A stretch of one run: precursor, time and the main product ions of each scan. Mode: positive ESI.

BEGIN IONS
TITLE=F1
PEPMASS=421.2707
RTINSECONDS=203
71.0499 23
71.0849 11
113.0006 15
119.0724 30
143.1524 22
169.0246 98
256.9712 27
257.0088 22
313.0099 35
336.2285 21
385.1147 17
386.2456 17
386.3336 999
389.4714 22
404.3437 508
421.2687 179
END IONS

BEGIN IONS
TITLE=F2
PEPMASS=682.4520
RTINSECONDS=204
59.0629 156
119.0843 197
133.0685 75
191.1035 45
235.1470 50
237.1666 135
279.1228 68
307.1176 115
397.2092 60
531.2580 56
531.2731 69
531.2890 106
545.2451 96
581.2653 125
581.2869 59
608.2629 108
619.4326 41
622.1757 163
637.2955 174
637.3325 747
665.3425 430
682.4479 999
END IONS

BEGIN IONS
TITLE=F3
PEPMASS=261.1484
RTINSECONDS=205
98.9752 999
99.0147 154
99.9814 613
140.0038 664
140.9612 307
141.0123 184
141.0349 246
143.0704 247
158.9959 196
159.0034 65
159.0385 945
160.0024 556
160.0417 229
177.0749 206
201.0600 880
226.1777 311
END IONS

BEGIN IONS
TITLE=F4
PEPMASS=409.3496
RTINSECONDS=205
57.0743 16
71.0866 34
71.0985 13
72.0905 15
113.1321 40
114.1349 18
121.0301 24
143.0866 24
149.0237 837
150.0271 425
167.0333 95
168.0397 65
262.1581 41
279.1635 60
280.1614 61
326.2086 15
349.0618 35
349.2424 51
391.2877 13
391.3625 31
392.2885 734
409.3500 999
END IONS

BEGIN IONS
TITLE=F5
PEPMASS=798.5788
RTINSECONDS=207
113.1316 23
149.0225 218
167.0335 78
184.0738 15
261.1425 41
279.1595 90
391.2824 999
408.3103 36
780.5514 25
798.5790 141
END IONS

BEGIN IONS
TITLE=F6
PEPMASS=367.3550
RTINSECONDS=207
84.0810 91
88.1135 375
89.1188 117
102.1301 113
141.0691 89
155.0781 93
183.1122 269
183.1443 168
201.0494 106
252.1814 237
266.1864 122
279.0908 353
280.0922 999
280.1584 125
280.1937 250
284.1949 168
284.2449 168
308.2263 175
325.1881 134
332.2714 136
349.3116 93
367.3562 497
END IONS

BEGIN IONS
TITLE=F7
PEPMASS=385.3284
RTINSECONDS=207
59.0621 41
67.0579 16
71.0891 5
83.0488 46
88.1155 53
101.0601 6
157.0963 32
195.1684 18
367.3268 12
368.2390 12
368.3283 12
368.3582 127
385.3321 999
END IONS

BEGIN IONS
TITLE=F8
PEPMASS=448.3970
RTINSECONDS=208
69.0371 112
121.1023 25
156.1389 56
223.1533 33
413.3249 926
431.3333 999
431.3548 139
448.4026 118
END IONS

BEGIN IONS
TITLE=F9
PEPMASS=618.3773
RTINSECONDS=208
88.1131 227
276.1110 6
454.1816 5
531.2710 15
545.1577 9
558.1820 6
559.1670 116
559.2137 6
562.2360 6
618.3748 999
END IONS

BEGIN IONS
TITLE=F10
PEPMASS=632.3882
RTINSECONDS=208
59.0651 21
88.1190 10
101.1087 73
102.1287 208
119.0846 23
219.1728 106
220.1776 74
242.2800 65
397.1928 21
479.0749 46
500.1259 31
532.2928 48
533.2728 57
542.1504 106
559.1387 17
570.1737 50
573.1470 145
591.1609 41
597.4825 9
614.1677 26
617.1513 9
632.3852 999
END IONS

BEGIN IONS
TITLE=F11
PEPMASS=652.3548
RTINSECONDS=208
88.1118 296
592.2219 26
616.1783 88
635.2928 125
652.3467 999
END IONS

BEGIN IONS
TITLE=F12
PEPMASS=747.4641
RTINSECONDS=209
177.0912 110
178.0945 43
184.0744 50
219.1720 59
276.1012 44
294.1079 33
400.1518 20
413.2650 63
438.2082 94
456.2157 50
506.1876 573
562.2518 615
600.3032 43
614.1651 72
614.2061 22
616.1769 44
618.3148 999
631.1428 22
674.3760 481
687.3698 61
730.4363 237
747.4718 741
END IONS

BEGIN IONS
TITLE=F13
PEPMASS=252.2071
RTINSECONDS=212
57.0727 51
101.0679 59
102.1285 85
109.0431 58
123.0587 124
126.0668 529
127.0520 82
149.0168 82
150.0244 123
151.0594 41
151.0849 110
168.0827 76
168.1116 788
169.0995 123
179.1044 90
193.1016 47
210.1256 182
210.1598 667
219.1330 50
235.1080 39
235.1674 607
252.2057 999
END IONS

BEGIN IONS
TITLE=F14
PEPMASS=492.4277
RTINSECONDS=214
60.0835 27
100.1148 13
101.1085 37
102.1283 999
149.0237 13
251.0437 25
279.1529 10
307.1088 47
363.1713 114
419.2338 70
475.2981 129
END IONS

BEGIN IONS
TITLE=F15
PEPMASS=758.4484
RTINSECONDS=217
88.1131 116
184.0715 64
281.0479 12
617.1694 15
654.1165 7
657.3176 7
671.3223 9
675.1932 9
698.1995 7
698.3439 7
698.4457 7
717.2584 19
740.4863 7
741.4045 7
758.4492 999
END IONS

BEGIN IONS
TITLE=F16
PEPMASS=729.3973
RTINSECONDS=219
59.0651 50
616.1530 20
616.1780 140
667.3354 14
669.0703 28
669.2784 100
729.3889 999
END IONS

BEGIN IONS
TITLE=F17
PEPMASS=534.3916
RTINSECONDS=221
88.0777 18
88.1127 463
143.1539 17
144.1604 6
369.0059 27
439.1171 122
472.1907 10
474.2939 31
517.2419 42
517.4121 42
534.3890 999
END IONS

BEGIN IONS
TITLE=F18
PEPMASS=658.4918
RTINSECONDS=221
133.0633 16
133.0858 6
177.0914 208
318.1875 7
459.2501 18
473.2606 6
598.4146 19
598.4388 16
617.1801 7
620.4113 10
641.3984 19
658.4831 999
END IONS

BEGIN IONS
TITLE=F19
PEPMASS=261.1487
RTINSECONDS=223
54.9915 78
98.9767 999
99.9816 596
139.9996 279
141.0124 374
141.0395 280
141.0463 187
158.9994 529
159.0363 331
160.0011 398
160.0336 265
177.0786 70
201.0537 74
END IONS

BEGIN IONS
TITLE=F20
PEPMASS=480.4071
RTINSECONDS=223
88.0775 36
88.1140 999
89.1155 419
90.1184 44
97.1013 49
167.0691 180
231.1343 70
414.2769 109
420.2203 16
420.3765 16
427.3694 158
444.3931 48
445.3747 500
462.3850 99
463.3445 16
463.4188 239
END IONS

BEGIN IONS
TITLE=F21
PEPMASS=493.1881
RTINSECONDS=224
102.1281 597
103.1308 227
117.0117 254
364.1791 50
388.8854 103
433.1544 72
463.1720 706
476.2972 38
493.1903 999
END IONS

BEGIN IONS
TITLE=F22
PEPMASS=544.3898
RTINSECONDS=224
88.1138 247
154.0957 25
154.1044 17
227.0839 30
395.1015 26
413.2774 90
422.1175 41
425.1023 27
484.1180 181
484.1362 127
509.3509 130
509.4088 60
527.1776 46
544.3965 999
END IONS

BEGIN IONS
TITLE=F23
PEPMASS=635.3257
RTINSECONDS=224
163.1096 27
219.1725 31
219.1909 19
223.0558 41
271.2081 19
279.1201 52
335.1839 22
361.0870 24
411.0815 29
467.1392 139
500.1441 25
523.2069 239
557.1648 33
562.1515 19
573.1831 62
579.2635 281
599.4040 23
617.1777 59
618.1682 23
618.1910 131
618.4476 23
635.3294 999
END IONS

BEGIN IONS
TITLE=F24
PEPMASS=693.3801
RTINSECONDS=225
59.0620 66
184.0807 50
277.2287 11
415.2686 13
573.2878 30
587.2117 23
589.2981 15
617.2092 16
618.2300 32
633.1697 294
633.2117 24
633.2840 53
693.3738 999
END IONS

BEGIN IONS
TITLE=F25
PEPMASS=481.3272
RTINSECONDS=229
57.0733 30
59.0625 55
88.0737 30
88.1143 285
89.1177 142
90.1179 76
184.0742 43
253.1186 64
256.9820 51
300.9843 97
301.1281 111
327.2903 999
327.3143 36
329.2716 69
330.2631 102
351.1558 30
354.2040 60
372.0901 46
413.2621 203
413.2791 37
415.2719 82
423.3324 66
END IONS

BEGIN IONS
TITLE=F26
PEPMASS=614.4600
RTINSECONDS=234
119.0852 48
133.0841 20
177.0922 163
224.1744 20
266.9953 57
279.2285 49
295.0374 38
317.2745 24
383.2203 15
415.2504 16
425.3982 16
429.2252 58
429.2524 16
430.9691 22
435.3165 92
489.0621 53
496.1474 62
554.2623 50
555.1620 205
563.3457 56
597.5233 75
614.4555 999
END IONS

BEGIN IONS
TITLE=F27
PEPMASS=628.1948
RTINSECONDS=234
73.0484 17
147.0668 13
149.0438 14
207.0317 74
223.0636 258
241.0755 33
266.9989 209
281.0507 213
297.0831 91
339.0350 10
341.0178 194
355.0699 930
371.1003 999
389.1100 26
429.0859 169
445.1205 282
593.1569 85
611.1677 52
628.1901 695
END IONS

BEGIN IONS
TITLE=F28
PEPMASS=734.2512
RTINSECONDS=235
184.0724 11
327.0787 10
498.1477 20
521.1229 15
521.1359 20
594.1695 60
616.1775 999
617.1755 31
638.1502 269
656.1575 19
674.1587 29
674.2294 230
END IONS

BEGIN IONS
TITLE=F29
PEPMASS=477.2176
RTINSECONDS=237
67.0544 11
82.9890 13
117.0139 85
135.0191 27
147.0202 107
165.0352 149
183.0410 180
215.0826 24
229.0018 511
326.9669 50
331.0836 25
361.0950 77
372.9391 27
379.1158 239
416.8875 28
417.1490 102
417.1714 38
435.1671 999
459.3726 60
460.2700 20
477.2180 579
END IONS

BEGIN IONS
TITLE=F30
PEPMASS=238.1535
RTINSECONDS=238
87.0427 85
88.1101 256
137.1020 71
154.1005 75
154.1058 169
155.0801 113
196.1072 255
196.1410 191
196.1484 42
196.9145 43
221.1004 45
221.1441 68
238.1542 999
END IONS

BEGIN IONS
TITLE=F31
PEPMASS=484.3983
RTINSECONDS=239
59.0679 30
60.0874 13
85.0296 51
323.2314 123
355.1871 32
411.2731 52
425.1022 35
425.3708 159
449.4071 36
484.3944 999
END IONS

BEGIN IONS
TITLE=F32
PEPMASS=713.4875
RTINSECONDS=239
60.0672 6
147.0798 9
163.1113 80
184.0725 11
203.1383 11
219.1756 245
416.1472 41
472.1879 55
472.2110 67
528.2280 6
528.2665 219
528.3061 36
530.4428 12
530.4565 24
584.3421 44
614.1762 48
654.4383 23
696.4562 14
713.4889 999
END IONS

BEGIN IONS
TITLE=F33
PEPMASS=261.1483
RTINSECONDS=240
82.9962 157
98.9777 999
99.9800 216
139.0056 116
141.0013 219
141.0396 132
158.9918 78
159.0353 211
159.9895 31
160.0005 187
160.0395 156
201.0145 140
201.0598 157
201.1101 105
217.0393 36
END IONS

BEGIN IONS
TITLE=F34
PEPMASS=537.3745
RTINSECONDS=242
59.0641 322
108.0221 71
129.0562 103
147.0599 138
225.1181 153
282.0504 381
385.2964 773
403.2973 706
403.3180 46
477.3187 372
537.3788 999
END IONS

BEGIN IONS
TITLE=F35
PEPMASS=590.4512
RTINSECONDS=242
59.0620 8
59.0882 10
104.1046 49
119.0886 21
133.0682 26
161.1327 12
184.0719 18
307.1197 11
413.1012 20
530.1280 30
572.3773 23
573.2961 78
573.3958 31
573.4955 23
588.5461 24
590.4509 999
END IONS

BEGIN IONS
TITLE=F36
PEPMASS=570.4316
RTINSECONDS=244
89.0609 22
119.0832 25
133.0609 23
133.0659 26
177.0913 349
265.1638 21
371.2118 86
371.2300 44
385.2043 92
428.9844 34
459.0088 28
489.4633 140
489.4769 25
507.4790 29
510.2617 29
517.4464 68
517.4661 72
535.4632 111
535.4806 83
553.4325 92
553.4833 145
570.4350 999
END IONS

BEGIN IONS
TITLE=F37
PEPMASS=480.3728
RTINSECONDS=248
88.1140 999
89.1160 377
90.1159 37
107.0849 40
143.1492 35
151.0815 36
153.0508 71
166.0974 50
192.1129 53
280.1899 48
280.2123 32
281.0600 129
293.2101 33
294.2151 50
322.2419 35
322.2604 69
350.2865 36
420.3565 359
445.3650 30
462.3616 62
462.3859 62
463.3803 83
END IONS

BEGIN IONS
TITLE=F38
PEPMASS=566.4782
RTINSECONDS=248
88.1127 204
119.0846 21
135.1164 33
147.1141 19
161.1349 37
175.1492 36
177.0893 12
189.1703 15
215.1768 19
229.1863 10
233.2295 20
239.1494 30
243.2055 10
247.2364 17
287.2829 15
369.3535 979
415.2881 13
513.4597 15
531.4600 20
549.4866 26
566.4701 999
END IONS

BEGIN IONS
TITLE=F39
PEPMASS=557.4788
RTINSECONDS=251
59.0656 291
89.0657 99
119.0825 138
133.0886 145
167.0762 217
167.1491 217
371.2174 999
372.2295 554
413.2504 128
413.2642 228
419.4422 129
434.2594 175
436.2308 132
437.2394 315
437.4285 586
437.4404 132
465.4391 272
497.2798 94
522.4196 96
539.3491 195
539.4576 244
540.3567 179
END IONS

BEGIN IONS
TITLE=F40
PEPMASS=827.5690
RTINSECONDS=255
100.1134 52
149.0227 22
184.0738 50
279.1594 15
304.0218 17
326.2681 37
391.2845 60
392.2880 48
413.2590 17
436.3411 120
437.2011 39
437.3461 112
664.3564 32
669.4897 16
767.4597 186
768.4271 14
783.4202 14
809.5714 27
809.6048 17
810.5190 14
810.5507 13
827.5706 999
END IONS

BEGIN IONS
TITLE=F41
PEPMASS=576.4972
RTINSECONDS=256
81.0699 18
173.1327 23
187.1465 15
209.1521 15
243.2131 15
279.2317 255
291.2390 13
305.2489 21
371.3246 13
375.3221 22
389.3369 17
411.3291 17
415.3567 14
447.2690 17
447.3460 31
467.4490 18
505.4366 13
523.4465 66
531.2770 19
541.4603 218
559.4711 999
576.4940 574
END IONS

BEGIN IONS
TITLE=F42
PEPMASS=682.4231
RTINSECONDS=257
88.1135 120
119.0861 188
133.0636 154
235.1436 45
237.1633 195
261.1083 33
279.1234 121
307.1158 101
307.1277 42
397.2013 39
411.1766 128
429.1900 101
441.1925 185
531.2759 333
545.2538 253
581.2272 47
619.4154 42
622.1838 183
637.3345 55
641.2759 254
665.3466 999
682.4195 928
END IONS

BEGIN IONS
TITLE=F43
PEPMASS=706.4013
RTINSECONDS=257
88.1131 169
184.0705 46
439.3315 24
617.1934 28
621.4153 28
634.3629 9
643.4960 29
646.1361 140
646.1915 162
646.2217 32
648.5352 21
689.4250 30
689.4695 10
706.3965 999
END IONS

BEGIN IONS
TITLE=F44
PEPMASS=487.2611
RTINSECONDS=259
83.0486 40
88.1110 73
97.0779 10
133.0693 29
156.0948 16
171.1146 33
211.0510 31
323.1717 57
339.0368 175
353.1929 175
487.2557 999
END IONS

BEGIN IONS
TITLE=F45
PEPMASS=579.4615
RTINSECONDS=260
97.0992 11
101.1057 26
149.1351 27
264.2303 11
279.2402 25
322.2766 16
432.3614 19
459.2732 14
480.3825 24
491.3568 15
492.2833 40
510.2232 45
512.2114 25
515.4827 15
526.4785 46
543.4522 10
543.4680 26
543.4873 41
544.4731 194
561.4857 215
562.4909 473
579.4551 999
END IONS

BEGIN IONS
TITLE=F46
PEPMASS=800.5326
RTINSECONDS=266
59.0638 17
149.0213 28
167.0336 12
184.0725 220
185.0750 25
391.2821 67
392.2877 99
393.2897 80
463.3749 24
523.4432 12
659.4675 14
695.5123 20
782.5640 999
END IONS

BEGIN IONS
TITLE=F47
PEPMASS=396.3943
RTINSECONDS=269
59.0634 999
84.0840 14
88.1115 11
102.1253 38
111.0786 18
123.1162 13
155.1093 19
196.1490 16
239.1461 26
309.1963 26
321.3179 54
336.2054 28
338.3390 155
361.3477 29
379.3546 15
396.3923 889
END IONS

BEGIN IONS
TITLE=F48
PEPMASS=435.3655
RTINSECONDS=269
153.0548 73
239.1303 40
253.1423 39
263.1981 40
267.1648 38
277.1756 75
281.1753 48
291.1898 44
295.1907 79
305.2225 60
309.2067 90
323.2248 58
336.1769 45
337.2345 86
347.2652 51
351.2560 69
362.0986 47
365.2664 102
379.2761 59
417.3310 45
417.3997 101
418.1606 999
END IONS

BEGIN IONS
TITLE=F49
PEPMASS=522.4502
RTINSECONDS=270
88.1124 426
132.1082 54
132.1373 133
155.0741 20
239.1487 13
360.3195 46
416.2858 100
427.3477 101
445.1164 17
445.3659 17
445.3810 77
487.1127 36
487.3606 36
487.3812 203
487.4077 27
504.3344 18
504.4501 37
505.3460 55
505.4365 92
522.4553 999
END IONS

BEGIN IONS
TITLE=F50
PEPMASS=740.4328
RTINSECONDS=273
88.1120 87
184.0739 33
324.3286 58
350.3328 30
350.3419 71
413.2722 33
447.1721 34
491.3691 120
517.2263 18
599.4787 29
616.1744 47
636.1606 40
636.2043 20
653.3556 41
678.2589 21
680.1661 31
705.5546 37
709.3253 43
723.3768 19
723.4196 22
723.5505 32
740.4380 999
END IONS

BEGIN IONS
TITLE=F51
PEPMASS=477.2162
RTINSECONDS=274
57.0731 24
147.0215 15
147.1164 22
159.0800 36
187.1120 15
193.0407 34
205.0403 29
213.1638 43
215.1426 146
223.0514 210
241.0614 23
243.1732 54
271.2050 225
279.1147 346
281.1306 21
287.0209 15
297.1256 23
305.0340 201
335.1768 669
361.0964 466
417.1577 999
477.2147 64
END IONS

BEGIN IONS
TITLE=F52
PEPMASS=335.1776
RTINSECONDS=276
129.0718 38
149.0221 284
159.0828 50
205.0430 32
209.1316 33
213.1574 33
213.1667 49
215.1439 116
223.0499 118
243.1740 158
252.1427 36
252.1718 36
265.1401 18
271.2042 219
271.2122 107
276.2170 75
279.1114 113
281.1378 113
283.1411 209
317.2433 60
335.1768 999
END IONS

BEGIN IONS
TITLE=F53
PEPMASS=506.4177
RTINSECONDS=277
88.1123 674
321.0187 224
377.0883 330
377.1108 31
433.1451 286
433.2354 101
433.2619 101
489.2067 322
489.3210 143
506.4157 999
END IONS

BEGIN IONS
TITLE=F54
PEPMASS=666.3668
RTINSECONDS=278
223.0517 17
271.2054 14
279.1157 18
335.1779 20
433.1526 33
453.1224 28
509.1834 130
565.2485 87
621.3098 999
666.3662 823
END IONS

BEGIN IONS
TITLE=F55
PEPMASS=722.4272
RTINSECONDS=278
60.0832 11
101.1085 22
102.1287 392
223.0529 5
271.2036 5
279.1147 6
335.1772 10
433.1507 12
453.1277 11
509.1843 43
565.2443 33
621.3083 518
720.1285 6
722.4270 999
END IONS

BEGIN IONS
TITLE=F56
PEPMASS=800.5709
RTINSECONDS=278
180.1507 8
184.0724 200
185.0769 15
186.0752 12
526.3307 11
621.2798 11
621.3153 8
641.5085 38
641.5482 12
764.5082 23
782.5629 781
800.5726 999
END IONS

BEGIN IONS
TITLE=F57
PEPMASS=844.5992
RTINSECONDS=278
184.0729 112
185.0757 20
224.1737 22
621.2819 10
661.4771 6
704.4855 6
744.5025 17
744.5325 8
756.5492 12
785.4641 16
808.5729 8
826.5917 163
844.5984 999
END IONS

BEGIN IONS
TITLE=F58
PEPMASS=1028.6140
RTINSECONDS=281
335.1771 13
391.2851 14
509.1801 52
565.2469 78
621.3096 999
638.3355 329
1028.6106 112
END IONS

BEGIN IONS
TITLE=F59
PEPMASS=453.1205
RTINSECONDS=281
115.0547 6
129.0145 13
141.0071 10
159.0802 7
175.0164 23
205.0417 37
223.0505 244
241.0591 36
241.0815 14
279.1139 59
397.0607 207
453.1247 999
END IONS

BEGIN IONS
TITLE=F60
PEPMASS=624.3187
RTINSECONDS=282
223.0507 22
224.0560 26
225.0566 16
272.2064 17
273.2120 11
279.1094 17
280.1180 25
281.1183 19
282.1209 11
336.1808 21
337.1802 19
338.1831 13
436.1647 11
454.1265 13
455.1267 40
456.1292 41
510.1875 20
511.1877 127
512.1931 196
567.2568 42
568.2527 157
624.3172 999
END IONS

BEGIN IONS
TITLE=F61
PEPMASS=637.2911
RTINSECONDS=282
279.1045 22
297.1204 11
335.1762 93
453.1255 55
509.1846 262
525.1761 23
525.1964 15
565.2494 284
566.2493 16
581.2371 86
581.2675 12
602.4723 16
620.2873 82
620.4756 24
621.3079 999
622.3256 53
END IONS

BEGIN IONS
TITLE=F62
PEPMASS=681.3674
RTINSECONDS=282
215.1426 22
223.0523 52
241.1946 13
243.1743 12
271.2058 61
279.1148 72
335.1771 114
397.0594 20
453.1227 117
509.1837 384
565.2467 403
619.3295 10
621.3070 999
622.3145 28
681.3723 91
END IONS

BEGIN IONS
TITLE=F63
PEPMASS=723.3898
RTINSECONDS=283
60.0832 18
101.1075 28
102.1288 840
103.0862 32
103.1319 169
509.1812 44
510.1907 71
565.2507 29
566.2483 58
621.3085 235
622.3111 999
721.1314 18
END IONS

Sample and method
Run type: pooled QC
Method: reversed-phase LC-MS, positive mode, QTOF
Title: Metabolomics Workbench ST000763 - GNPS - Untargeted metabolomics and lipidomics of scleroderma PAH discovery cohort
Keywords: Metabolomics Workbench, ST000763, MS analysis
